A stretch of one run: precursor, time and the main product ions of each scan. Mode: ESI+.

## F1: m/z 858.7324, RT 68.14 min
184.047 999
601.650 44
602.713 43
620.590 37
673.755 31
717.799 749
839.962 43
840.957 119

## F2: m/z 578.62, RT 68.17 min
272.309 307
284.321 160
300.308 647
328.358 640
356.426 411
480.537 409
543.598 109
559.696 294
560.664 999
561.648 467

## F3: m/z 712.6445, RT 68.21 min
411.396 21
439.409 536
467.431 831
495.450 999
496.121 25
523.514 83

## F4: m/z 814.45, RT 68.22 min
184.039 849
476.514 447
502.453 278
521.512 667
543.549 422
569.573 289
629.671 918
795.881 978
796.921 996
797.805 999

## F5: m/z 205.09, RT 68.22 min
121.089 533
135.116 824
149.132 999
160.129 623
178.942 611
195.108 535
196.096 686

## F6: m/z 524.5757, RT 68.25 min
268.323 34
296.337 38
506.618 103
507.618 25
524.575 999

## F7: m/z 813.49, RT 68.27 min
125.002 37
130.147 32
184.074 999
185.077 49
215.978 28
242.255 29
301.157 29
329.102 33
553.591 37
593.175 28

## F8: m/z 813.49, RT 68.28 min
184.051 725
435.499 159
436.449 424
437.474 649
438.538 210
439.534 185
628.691 143
794.929 209
795.869 999
796.715 280

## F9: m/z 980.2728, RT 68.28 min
149.045 999
221.085 721
225.043 664
281.052 729
282.052 294
285.010 491
299.062 699
341.018 576
342.019 307
359.029 604

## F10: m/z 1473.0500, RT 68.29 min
576.454 697
597.683 601
679.472 730
849.683 681
875.858 727
897.401 999
898.445 607
1232.293 646
1429.974 789
1455.330 819

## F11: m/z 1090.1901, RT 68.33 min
538.700 967
539.551 108
552.680 999
553.507 128

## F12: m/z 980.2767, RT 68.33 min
149.045 796
221.085 910
225.043 631
239.095 342
281.051 999
299.062 911
341.018 868
355.070 905
359.029 799
415.037 456

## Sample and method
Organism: Homo sapiens
Mass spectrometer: LTQ Orbitrap Velos
Treatment: mock infection
Method: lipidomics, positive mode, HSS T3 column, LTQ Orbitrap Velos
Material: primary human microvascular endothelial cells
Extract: MPLEx chloroform phase (lipids)
Time: 36 h
Study: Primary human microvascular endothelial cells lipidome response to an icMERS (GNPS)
